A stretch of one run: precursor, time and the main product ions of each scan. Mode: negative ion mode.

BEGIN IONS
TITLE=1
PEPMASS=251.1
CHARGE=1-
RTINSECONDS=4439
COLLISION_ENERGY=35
106.9 1
139.0 1
146.0 1
148.9 3
166.2 1
175.1 1
178.9 2
180.1 2
181.1 1
188.3 2
189.2 1
195.4 4
197.2 1
206.0 2
207.1 14
208.1 14
209.2 13
210.2 1
217.0 1
222.1 12
223.1 12
224.1 9
233.2 6
234.2 1
235.0 1
236.7 1
251.1 100
END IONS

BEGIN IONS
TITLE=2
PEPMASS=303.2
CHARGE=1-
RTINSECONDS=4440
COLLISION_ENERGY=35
285.2 100
END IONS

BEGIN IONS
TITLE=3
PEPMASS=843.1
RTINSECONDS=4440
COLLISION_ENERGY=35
289.8 7
502.7 8
542.4 12
629.4 11
682.4 7
697.2 25
762.1 55
765.0 17
769.1 14
772.2 36
774.4 34
775.6 10
777.3 14
780.3 40
796.7 47
797.4 5
799.1 7
807.2 36
824.2 100
825.1 22
END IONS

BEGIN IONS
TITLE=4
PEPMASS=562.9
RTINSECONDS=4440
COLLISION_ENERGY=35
296.5 20
321.5 44
330.1 31
373.0 36
377.9 14
409.4 39
436.3 9
438.9 18
473.3 25
480.1 29
499.3 27
500.1 23
506.5 27
515.0 13
516.2 100
517.0 27
518.4 45
519.3 18
526.6 12
544.6 61
545.7 51
554.9 65
END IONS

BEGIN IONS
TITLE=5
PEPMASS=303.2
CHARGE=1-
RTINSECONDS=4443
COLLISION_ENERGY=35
285.2 100
287.2 3
END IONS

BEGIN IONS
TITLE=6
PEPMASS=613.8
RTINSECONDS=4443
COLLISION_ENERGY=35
246.2 21
284.2 26
303.3 13
327.1 7
329.0 14
339.2 6
358.6 9
379.3 20
382.3 15
431.4 24
453.2 11
467.9 26
469.1 25
528.1 12
529.5 9
549.1 19
550.6 29
567.1 7
569.8 5
575.1 25
577.1 44
578.1 8
584.1 35
591.4 33
595.8 100
596.7 20
599.5 17
604.9 18
END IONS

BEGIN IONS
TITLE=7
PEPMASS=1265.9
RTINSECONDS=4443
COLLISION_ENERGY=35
858.8 11
906.2 3
1105.8 100
1106.5 10
1147.3 5
1243.2 8
1247.1 15
1266.0 5
END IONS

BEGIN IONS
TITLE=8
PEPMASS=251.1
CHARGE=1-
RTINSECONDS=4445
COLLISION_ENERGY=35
104.9 2
117.0 1
121.0 1
149.0 1
168.2 1
176.0 1
179.0 3
193.2 1
195.2 2
196.0 2
207.4 22
208.3 14
209.1 4
210.2 3
222.1 12
223.1 17
224.0 13
233.2 4
234.2 2
235.1 2
237.0 1
251.1 100
END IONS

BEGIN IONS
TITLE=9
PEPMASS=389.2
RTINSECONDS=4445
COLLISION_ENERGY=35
151.1 13
159.1 4
162.9 4
193.0 5
201.2 5
215.3 6
233.2 10
243.3 4
245.4 4
247.0 19
258.9 6
273.1 12
275.2 18
277.4 20
289.2 32
303.4 9
313.0 8
334.3 14
341.0 6
343.1 22
344.4 6
345.0 4
353.1 23
355.4 5
371.3 100
372.4 24
373.3 9
385.1 4
END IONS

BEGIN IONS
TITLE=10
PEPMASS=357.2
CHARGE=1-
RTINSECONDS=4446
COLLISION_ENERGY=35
297.3 4
311.2 3
313.3 5
323.1 5
339.3 100
341.3 11
END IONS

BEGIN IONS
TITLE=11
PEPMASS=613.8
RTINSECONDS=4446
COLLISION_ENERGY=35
283.3 13
363.1 12
381.3 9
387.0 5
437.2 5
442.9 6
467.0 5
470.1 11
498.4 32
546.0 100
554.5 12
567.6 19
568.6 37
575.2 10
585.2 6
593.2 6
595.5 64
596.2 17
597.1 32
598.8 8
604.2 6
END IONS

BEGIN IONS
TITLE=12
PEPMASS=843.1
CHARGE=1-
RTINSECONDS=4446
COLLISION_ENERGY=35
494.1 36
499.3 14
554.3 14
571.0 32
591.4 19
612.1 34
725.0 28
755.7 19
780.7 35
781.3 10
797.0 50
798.0 22
798.6 20
807.1 23
808.2 23
819.1 26
821.4 100
824.3 76
END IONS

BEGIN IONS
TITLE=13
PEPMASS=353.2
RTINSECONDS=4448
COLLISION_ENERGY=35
257.5 6
259.3 16
307.0 3
309.3 11
317.2 6
335.4 100
337.1 23
END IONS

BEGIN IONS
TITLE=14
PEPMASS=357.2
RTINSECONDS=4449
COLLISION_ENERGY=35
243.1 3
285.3 8
299.2 4
311.1 8
313.2 8
323.3 6
339.3 100
341.2 16
END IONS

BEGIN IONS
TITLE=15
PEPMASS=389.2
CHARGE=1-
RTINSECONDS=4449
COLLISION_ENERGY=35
143.0 4
171.0 6
173.0 6
185.0 5
201.0 6
215.3 5
247.1 4
257.4 10
261.2 4
275.2 25
285.3 4
287.4 12
289.2 12
293.0 6
301.2 6
303.3 16
315.3 8
326.2 5
339.2 6
343.1 15
346.2 6
353.4 15
355.4 9
357.3 6
371.2 100
372.0 15
373.5 10
380.6 5
END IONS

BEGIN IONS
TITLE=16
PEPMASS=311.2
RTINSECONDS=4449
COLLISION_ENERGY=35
183.0 100
184.0 10
185.1 4
197.0 9
199.0 4
225.2 4
239.0 3
247.1 4
249.3 16
265.3 4
267.2 9
268.1 9
293.2 64
311.2 17
END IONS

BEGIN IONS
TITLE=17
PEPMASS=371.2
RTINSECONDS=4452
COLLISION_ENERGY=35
311.3 4
325.2 8
327.1 7
335.3 5
353.2 100
END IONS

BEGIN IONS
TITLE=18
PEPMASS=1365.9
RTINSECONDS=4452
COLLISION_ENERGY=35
1284.7 100
END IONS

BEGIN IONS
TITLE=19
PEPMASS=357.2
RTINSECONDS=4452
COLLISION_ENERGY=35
215.1 3
243.1 4
285.3 4
311.1 3
313.2 10
323.3 9
339.2 100
340.3 4
341.3 19
END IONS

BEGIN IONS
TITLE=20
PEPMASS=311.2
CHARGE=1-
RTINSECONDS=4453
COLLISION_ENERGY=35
129.1 4
161.0 3
170.1 9
181.1 5
182.9 100
184.0 20
197.1 13
198.0 8
211.2 3
212.1 4
247.5 7
249.3 12
251.4 3
264.8 5
267.2 16
293.2 60
294.1 3
311.3 11
END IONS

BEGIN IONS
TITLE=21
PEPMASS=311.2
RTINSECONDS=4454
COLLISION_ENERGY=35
170.1 4
183.0 100
183.9 20
197.1 8
212.1 4
226.2 4
236.9 7
238.8 4
247.3 5
249.2 5
267.2 10
269.2 3
283.1 5
293.2 64
295.3 6
311.3 16
END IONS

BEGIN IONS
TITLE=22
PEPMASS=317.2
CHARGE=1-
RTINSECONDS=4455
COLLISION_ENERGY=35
299.2 100
END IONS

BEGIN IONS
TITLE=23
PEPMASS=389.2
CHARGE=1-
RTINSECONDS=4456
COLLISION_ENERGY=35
129.2 10
157.1 28
173.1 8
199.0 12
201.2 10
215.2 15
219.0 13
231.0 8
233.2 9
247.3 16
259.1 9
261.4 9
275.3 22
287.4 9
289.3 15
296.5 8
301.4 13
305.0 18
327.0 11
329.5 8
339.5 17
343.0 26
343.7 9
344.9 8
353.5 22
357.3 16
371.2 100
373.5 10
END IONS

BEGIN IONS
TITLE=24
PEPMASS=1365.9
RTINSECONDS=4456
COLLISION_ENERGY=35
836.2 38
1084.4 99
1244.9 100
END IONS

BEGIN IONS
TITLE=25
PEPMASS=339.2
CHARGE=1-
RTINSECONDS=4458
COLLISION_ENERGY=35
183.0 26
183.9 6
277.3 5
282.2 6
293.2 9
295.3 11
321.2 100
322.1 3
323.3 20
END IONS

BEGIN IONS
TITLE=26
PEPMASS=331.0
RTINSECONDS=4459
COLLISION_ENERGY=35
219.0 5
234.9 5
285.2 10
286.9 4
299.2 4
312.2 9
313.3 100
314.3 7
315.2 6
END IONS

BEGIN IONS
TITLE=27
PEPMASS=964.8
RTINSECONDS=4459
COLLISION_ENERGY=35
488.3 13
630.2 10
651.0 16
701.4 11
786.8 15
833.4 10
845.5 100
878.4 28
893.0 12
902.8 20
911.2 11
922.2 8
925.7 20
964.5 13
END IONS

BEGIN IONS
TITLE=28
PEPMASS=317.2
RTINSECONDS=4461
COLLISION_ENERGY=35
299.3 100
301.1 5
END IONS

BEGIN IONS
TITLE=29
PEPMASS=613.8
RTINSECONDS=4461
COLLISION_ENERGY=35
224.8 20
261.1 7
290.3 7
311.0 32
349.4 7
387.2 28
411.7 9
413.0 9
414.9 12
422.2 9
436.9 10
443.7 6
485.1 24
546.0 17
549.1 15
551.2 19
553.7 18
557.2 34
564.4 38
565.5 30
566.4 16
567.4 42
571.8 12
577.2 28
580.3 31
586.4 39
595.2 100
596.7 14
END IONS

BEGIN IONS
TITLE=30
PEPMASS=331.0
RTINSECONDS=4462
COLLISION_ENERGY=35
199.1 3
235.0 10
284.1 3
285.2 4
295.2 3
313.3 100
END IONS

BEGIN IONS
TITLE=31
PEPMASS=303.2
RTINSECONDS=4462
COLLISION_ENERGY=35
285.2 100
END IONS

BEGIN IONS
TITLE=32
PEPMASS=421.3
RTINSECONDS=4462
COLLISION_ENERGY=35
134.9 7
195.2 4
201.3 7
205.1 4
251.2 6
273.6 3
281.4 13
291.9 5
323.3 5
325.3 37
339.2 42
341.1 20
343.5 3
349.6 5
353.2 5
357.3 100
361.5 11
367.1 6
373.2 6
375.1 37
376.6 9
383.5 3
385.1 13
389.3 12
403.2 48
405.4 14
END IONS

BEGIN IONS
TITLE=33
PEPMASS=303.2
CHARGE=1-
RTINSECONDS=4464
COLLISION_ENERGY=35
285.2 100
END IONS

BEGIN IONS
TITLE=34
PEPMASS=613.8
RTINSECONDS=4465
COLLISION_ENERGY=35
247.0 33
300.2 85
331.0 36
332.2 12
354.0 58
379.5 62
407.9 40
423.5 23
481.2 55
487.9 19
520.0 45
527.9 15
534.3 32
537.1 19
539.4 100
546.3 48
549.9 26
556.6 27
567.2 64
569.3 81
577.9 73
583.5 12
584.2 63
586.7 12
591.6 20
595.3 72
596.0 22
597.1 78
END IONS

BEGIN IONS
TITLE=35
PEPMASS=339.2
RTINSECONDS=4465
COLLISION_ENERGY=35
183.0 30
184.0 4
197.0 6
271.2 3
276.5 4
295.2 7
321.3 100
322.1 8
323.3 20
339.5 5
END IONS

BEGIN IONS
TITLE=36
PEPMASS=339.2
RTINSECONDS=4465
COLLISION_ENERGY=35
170.0 3
183.1 33
197.0 3
275.3 4
283.0 4
295.2 9
297.4 3
303.1 3
321.3 100
323.3 13
339.5 4
END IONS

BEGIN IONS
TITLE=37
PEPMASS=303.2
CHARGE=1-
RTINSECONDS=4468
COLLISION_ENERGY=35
285.2 100
287.2 4
END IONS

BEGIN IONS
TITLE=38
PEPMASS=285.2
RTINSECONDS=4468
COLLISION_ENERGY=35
169.3 3
223.3 7
225.2 5
239.2 5
241.3 100
243.4 3
249.2 4
257.4 5
267.2 71
268.3 3
269.2 39
END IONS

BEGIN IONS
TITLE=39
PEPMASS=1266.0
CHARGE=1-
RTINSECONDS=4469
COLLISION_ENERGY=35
1006.1 3
1106.0 100
1125.1 7
1198.0 5
END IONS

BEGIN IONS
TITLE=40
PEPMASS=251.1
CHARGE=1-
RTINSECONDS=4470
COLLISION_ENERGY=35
82.9 1
180.2 1
191.0 1
193.2 3
195.2 2
205.9 4
207.1 14
208.0 9
209.1 7
214.8 3
222.3 5
223.1 16
224.2 1
233.0 4
234.0 1
251.1 100
END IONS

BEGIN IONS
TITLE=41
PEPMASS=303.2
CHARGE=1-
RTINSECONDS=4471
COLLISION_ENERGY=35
285.2 100
END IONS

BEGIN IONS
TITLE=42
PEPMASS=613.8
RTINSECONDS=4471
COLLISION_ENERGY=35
287.1 15
293.3 19
325.1 42
343.1 14
349.3 19
355.2 33
360.1 37
362.0 22
367.2 12
410.1 27
466.4 31
481.1 22
516.9 25
523.2 18
526.1 28
527.4 30
541.2 20
544.4 27
550.5 15
551.3 26
552.0 33
554.7 13
567.2 59
568.2 49
570.1 31
595.0 29
595.9 100
598.3 12
END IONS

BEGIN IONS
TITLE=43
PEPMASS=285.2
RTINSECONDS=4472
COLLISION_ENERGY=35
93.0 3
225.1 8
239.3 6
241.2 100
249.2 6
257.3 6
267.2 71
268.1 7
269.2 34
END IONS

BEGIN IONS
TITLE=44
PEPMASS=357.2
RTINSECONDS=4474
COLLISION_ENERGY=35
215.1 4
313.2 5
321.3 6
323.3 7
338.8 9
339.4 100
341.2 19
END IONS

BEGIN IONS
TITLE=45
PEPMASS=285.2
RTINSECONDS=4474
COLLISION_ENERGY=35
155.1 4
223.2 4
225.2 7
237.3 5
241.2 100
249.3 7
257.2 4
265.2 3
267.1 65
268.0 5
269.1 33
END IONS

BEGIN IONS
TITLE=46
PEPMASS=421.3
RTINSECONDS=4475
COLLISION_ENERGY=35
168.8 15
183.0 7
199.3 6
213.5 22
229.1 6
235.2 7
237.0 8
253.6 5
254.9 13
273.5 20
313.1 10
335.4 6
339.2 22
341.4 31
346.9 9
349.1 20
351.4 22
354.0 27
357.2 100
359.4 17
363.2 14
374.8 25
377.5 14
378.4 10
379.1 5
387.0 7
399.0 10
403.4 81
END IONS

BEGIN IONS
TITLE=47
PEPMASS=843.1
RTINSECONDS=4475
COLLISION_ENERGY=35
379.2 13
649.1 82
686.7 43
697.2 21
713.5 7
720.2 18
724.2 100
779.3 40
782.0 48
798.2 17
815.5 46
824.4 72
825.1 24
END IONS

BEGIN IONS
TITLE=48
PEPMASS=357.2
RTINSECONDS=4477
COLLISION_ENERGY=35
271.2 9
299.4 4
313.0 3
323.3 9
339.2 100
339.9 6
341.3 18
END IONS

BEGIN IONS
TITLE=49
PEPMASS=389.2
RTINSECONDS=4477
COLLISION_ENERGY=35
141.1 7
157.0 5
185.1 6
233.1 8
247.0 11
259.2 6
261.3 16
275.4 18
289.2 23
291.0 8
293.0 8
299.0 10
303.4 5
315.2 5
325.4 5
327.3 13
329.4 11
339.1 10
343.2 12
343.9 9
345.2 27
346.0 16
353.3 7
357.4 8
361.0 8
371.4 100
372.2 14
373.4 11
END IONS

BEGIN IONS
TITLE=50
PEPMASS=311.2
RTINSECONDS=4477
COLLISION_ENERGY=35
183.0 100
184.1 29
197.1 20
198.0 5
211.6 5
212.2 4
239.3 11
247.3 8
249.2 9
253.4 4
267.2 21
269.2 6
283.2 5
293.3 69
311.3 11
END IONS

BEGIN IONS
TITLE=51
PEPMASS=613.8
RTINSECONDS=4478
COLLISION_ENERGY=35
325.4 28
373.1 9
427.9 20
456.9 9
469.1 49
492.6 10
517.2 91
521.8 17
526.3 48
534.6 15
537.6 26
541.2 24
553.9 26
567.1 58
568.0 32
569.3 33
570.7 24
572.1 31
577.4 100
581.2 55
583.3 43
595.3 77
596.1 39
609.1 24
END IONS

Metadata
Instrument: LTQ-FT (Thermo Fisher Scientific)
Run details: blank injection
Project: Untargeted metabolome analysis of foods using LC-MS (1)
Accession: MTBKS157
